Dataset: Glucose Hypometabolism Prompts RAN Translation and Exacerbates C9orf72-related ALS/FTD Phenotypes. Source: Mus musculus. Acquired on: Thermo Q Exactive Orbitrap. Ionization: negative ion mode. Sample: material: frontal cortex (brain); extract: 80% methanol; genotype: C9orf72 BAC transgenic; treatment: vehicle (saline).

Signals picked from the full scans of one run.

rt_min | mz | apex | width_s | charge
6.96 | 176.093 | 1.2e5 | 11 | -
6.96 | 114.936 | 9.7e4 | 5 | -
6.96 | 639.140 | 7.5e4 | 19 | -
6.96 | 350.080 | 7.0e4 | 20 | -
6.96 | 372.970 | 3.3e4 | 58 | -
6.96 | 721.143 | 2.8e4 | 17 | -
6.96 | 306.065 | 2.4e4 | 11 | -
6.96 | 179.046 | 2.1e4 | 152 | -
6.96 | 289.055 | 1.8e4 | 19 | -
6.98 | 116.928 | 1.8e5 | 31 | -
6.98 | 180.033 | 1.1e5 | 14 | -
6.98 | 294.993 | 8.5e4 | 17 | -
6.98 | 267.186 | 5.3e4 | 14 | -
6.98 | 449.024 | 3.3e4 | 20 | -
6.98 | 151.007 | 3.3e4 | 12 | -
6.98 | 170.082 | 2.1e4 | 67 | -
6.98 | 385.009 | 1.7e4 | 10 | -
7.00 | 478.161 | 3.7e4 | 17 | -
7.00 | 208.028 | 3.6e4 | 14 | -
7.00 | 293.997 | 2.7e4 | 20 | -
7.00 | 185.012 | 1.8e4 | 11 | -
7.02 | 803.235 | 1.4e5 | 10 | 1
7.02 | 825.217 | 1.3e5 | 11 | 1
7.02 | 175.061 | 5.8e4 | 19 | -
7.02 | 92.975 | 2.8e4 | 116 | -
7.02 | 366.998 | 2.6e4 | 16 | -
7.02 | 163.015 | 2.3e4 | 100 | -
7.02 | 384.152 | 2.1e4 | 9 | -
7.02 | 598.150 | 2.1e4 | 6 | -
7.02 | 841.187 | 1.9e4 | 10 | -
7.02 | 241.217 | 1.8e4 | 31 | -
7.02 | 166.014 | 1.7e4 | 109 | -
7.04 | 268.070 | 2.2e5 | 15 | -
7.04 | 847.198 | 1.1e5 | 12 | 1
7.04 | 494.169 | 8.6e4 | 9 | -
7.04 | 124.004 | 7.6e4 | 119 | -
7.04 | 318.028 | 4.2e4 | 11 | -
7.04 | 137.061 | 3.7e4 | 14 | -
7.04 | 633.122 | 3.4e4 | 15 | -
7.04 | 571.131 | 2.9e4 | 9 | -
7.04 | 293.069 | 2.7e4 | 16 | -
7.04 | 353.967 | 2.6e4 | 11 | -
7.04 | 140.072 | 2.3e4 | 37 | -
7.04 | 202.072 | 2.2e4 | 150 | -
7.06 | 400.054 | 1.2e5 | 10 | -
7.06 | 181.050 | 1.1e5 | 14 | 1
7.06 | 133.050 | 8.0e4 | 11 | -
7.06 | 321.080 | 7.1e4 | 11 | -
7.06 | 543.140 | 6.5e4 | 14 | -
7.06 | 425.063 | 6.3e4 | 20 | -
7.06 | 365.050 | 6.1e4 | 20 | -
7.06 | 146.082 | 5.2e4 | 12 | -
7.06 | 445.199 | 4.7e4 | 7 | -
7.06 | 409.085 | 3.6e4 | 19 | -
7.06 | 508.165 | 3.0e4 | 10 | -
7.06 | 579.118 | 3.0e4 | 19 | -
7.06 | 139.007 | 2.9e4 | 72 | -
7.06 | 219.101 | 2.9e4 | 9 | -
7.06 | 244.100 | 2.6e4 | 12 | -
7.06 | 351.970 | 2.4e4 | 9 | -
7.06 | 325.032 | 2.4e4 | 24 | -
7.06 | 467.086 | 2.3e4 | 9 | -
7.06 | 385.073 | 2.2e4 | 10 | -
7.06 | 863.172 | 2.2e4 | 10 | -
7.06 | 379.056 | 2.2e4 | 9 | -
7.06 | 399.058 | 2.1e4 | 12 | -
7.06 | 355.965 | 2.1e4 | 7 | -
7.06 | 134.895 | 2.0e4 | 19 | -
7.08 | 392.068 | 2.2e5 | 12 | 1
7.08 | 114.936 | 1.2e5 | 7 | -
7.08 | 110.976 | 1.2e5 | 12 | -
7.08 | 573.109 | 4.2e4 | 15 | -
7.08 | 754.264 | 3.6e4 | 9 | -
7.08 | 441.089 | 2.7e4 | 21 | -
7.08 | 171.077 | 2.7e4 | 150 | -
7.08 | 118.023 | 2.6e4 | 114 | -
7.08 | 425.112 | 2.6e4 | 17 | -
7.08 | 330.086 | 2.1e4 | 6 | -
7.08 | 125.047 | 1.9e4 | 121 | -
7.10 | 170.833 | 6.2e4 | 44 | -
7.10 | 409.146 | 6.0e4 | 11 | -
7.10 | 300.106 | 3.5e4 | 14 | -
7.10 | 182.046 | 2.6e4 | 146 | -
7.10 | 640.142 | 2.5e4 | 15 | -
7.10 | 715.125 | 2.2e4 | 14 | -
7.12 | 431.079 | 1.3e5 | 25 | -
7.12 | 117.929 | 2.3e4 | 36 | -
7.12 | 467.035 | 2.0e4 | 11 | -
7.14 | 171.020 | 3.6e4 | 94 | -
7.14 | 130.082 | 3.4e4 | 13 | -
7.14 | 507.065 | 2.4e4 | 22 | -
7.14 | 130.083 | 2.4e4 | 9 | -
7.14 | 371.058 | 2.1e4 | 24 | -
7.16 | 167.002 | 5.0e4 | 11 | -
7.16 | 413.057 | 2.0e4 | 13 | -
7.18 | 188.056 | 3.5e4 | 14 | -
7.18 | 447.054 | 2.3e4 | 14 | -
7.18 | 235.034 | 2.1e4 | 78 | -
7.18 | 513.082 | 1.9e4 | 13 | -
7.18 | 432.083 | 1.8e4 | 22 | -
7.18 | 453.062 | 1.8e4 | 8 | -
7.20 | 253.031 | 8.6e4 | 46 | -
7.20 | 161.009 | 4.4e4 | 47 | -
7.20 | 191.078 | 4.0e4 | 13 | -
7.20 | 212.090 | 3.7e4 | 15 | -
7.20 | 221.030 | 2.7e4 | 14 | -
7.20 | 201.088 | 2.2e4 | 10 | -
7.23 | 189.004 | 1.6e5 | 46 | -
7.23 | 128.040 | 2.8e4 | 6 | -
7.23 | 321.046 | 1.9e4 | 10 | -
7.25 | 228.000 | 1.3e5 | 46 | -
7.25 | 209.066 | 7.3e4 | 21 | -
7.27 | 160.061 | 1.6e5 | 12 | -
7.27 | 128.038 | 5.3e4 | 8 | -
7.27 | 728.152 | 4.7e4 | 13 | 1
7.27 | 229.997 | 4.6e4 | 46 | -
7.27 | 147.066 | 3.9e4 | 13 | -
7.29 | 226.012 | 1.6e5 | 49 | 1
7.29 | 149.045 | 1.5e5 | 22 | -
7.29 | 122.025 | 1.4e5 | 13 | -
7.29 | 242.064 | 4.3e4 | 9 | -
7.29 | 352.088 | 2.8e4 | 11 | -
7.31 | 381.031 | 4.5e4 | 43 | -
7.31 | 304.067 | 3.8e4 | 9 | -
7.31 | 175.025 | 2.5e4 | 36 | -
7.34 | 210.983 | 1.2e5 | 43 | -
7.34 | 100.985 | 1.8e4 | 46 | -
7.36 | 347.025 | 1.3e5 | 32 | 1
7.36 | 181.072 | 5.7e4 | 13 | -
7.36 | 169.062 | 4.6e4 | 16 | -
7.36 | 322.024 | 2.1e4 | 9 | -
7.36 | 125.044 | 1.9e4 | 48 | -
7.36 | 337.015 | 1.9e4 | 17 | -
7.38 | 148.007 | 1.4e5 | 15 | -
7.38 | 365.036 | 8.7e4 | 34 | 1
7.38 | 174.012 | 7.7e4 | 46 | 1
7.38 | 250.057 | 3.5e4 | 31 | -
7.38 | 121.050 | 2.7e4 | 13 | -
7.38 | 292.031 | 1.8e4 | 38 | -
7.38 | 422.927 | 1.7e4 | 11 | -
7.40 | 85.029 | 1.3e5 | 68 | -
7.40 | 340.034 | 1.2e5 | 13 | 1
7.40 | 364.052 | 4.8e4 | 33 | -
7.40 | 132.982 | 3.5e4 | 43 | -
7.40 | 172.830 | 2.8e4 | 47 | -
7.40 | 216.087 | 2.1e4 | 20 | -
7.40 | 118.014 | 1.8e4 | 38 | -
7.40 | 103.957 | 1.7e4 | 43 | -
7.42 | 145.014 | 1.1e5 | 42 | -
7.42 | 83.014 | 4.2e4 | 47 | -
7.42 | 190.072 | 3.7e4 | 13 | -
7.42 | 119.069 | 2.4e4 | 76 | -
7.42 | 128.031 | 2.2e4 | 9 | -
7.42 | 141.061 | 1.9e4 | 88 | -
7.42 | 382.062 | 1.9e4 | 32 | -
7.45 | 234.033 | 9.2e4 | 84 | -
7.45 | 383.046 | 7.5e4 | 41 | -
7.45 | 119.030 | 3.5e4 | 28 | -
7.45 | 251.041 | 3.0e4 | 33 | -
7.45 | 139.999 | 2.9e4 | 51 | -
7.45 | 255.012 | 2.3e4 | 29 | -
7.47 | 358.045 | 2.5e5 | 12 | 1
7.47 | 130.014 | 3.7e4 | 47 | -
7.47 | 141.011 | 3.2e4 | 40 | -
7.47 | 128.030 | 2.2e4 | 32 | -
7.47 | 367.088 | 1.9e4 | 16 | -
7.49 | 122.025 | 1.5e5 | 11 | 1
7.49 | 339.983 | 5.1e4 | 13 | -
7.49 | 240.969 | 4.3e4 | 161 | -
7.49 | 163.040 | 3.2e4 | 153 | -
7.49 | 387.108 | 2.5e4 | 9 | -
7.49 | 100.012 | 2.2e4 | 44 | -
7.49 | 167.017 | 1.9e4 | 11 | -
7.51 | 82.954 | 2.3e5 | 13 | -
7.51 | 84.951 | 9.2e4 | 14 | -
7.51 | 220.082 | 8.0e4 | 33 | -
7.51 | 256.970 | 6.4e4 | 13 | -
7.51 | 256.059 | 5.9e4 | 26 | -
7.51 | 228.009 | 5.4e4 | 46 | -
7.51 | 280.103 | 4.9e4 | 14 | -
7.51 | 191.039 | 3.2e4 | 38 | -
7.51 | 304.044 | 3.1e4 | 9 | -
7.51 | 276.931 | 2.7e4 | 44 | -
7.51 | 391.021 | 1.7e4 | 90 | -
7.53 | 302.099 | 1.4e5 | 13 | 1
7.53 | 285.086 | 6.8e4 | 14 | -
7.53 | 229.000 | 2.8e4 | 46 | -
7.53 | 258.056 | 2.5e4 | 25 | -
7.53 | 258.967 | 2.5e4 | 10 | -
7.53 | 112.922 | 2.3e4 | 38 | -
7.53 | 190.018 | 2.2e4 | 8 | -
7.53 | 282.119 | 2.0e4 | 14 | -
7.55 | 163.061 | 9.0e4 | 14 | -
7.55 | 147.946 | 8.2e4 | 49 | -
7.55 | 283.078 | 6.0e4 | 18 | -
7.55 | 256.919 | 4.7e4 | 14 | -
7.55 | 119.041 | 1.7e4 | 36 | -
7.58 | 165.077 | 2.1e5 | 12 | -
7.58 | 222.098 | 1.2e5 | 17 | -
7.58 | 355.067 | 7.7e4 | 13 | -
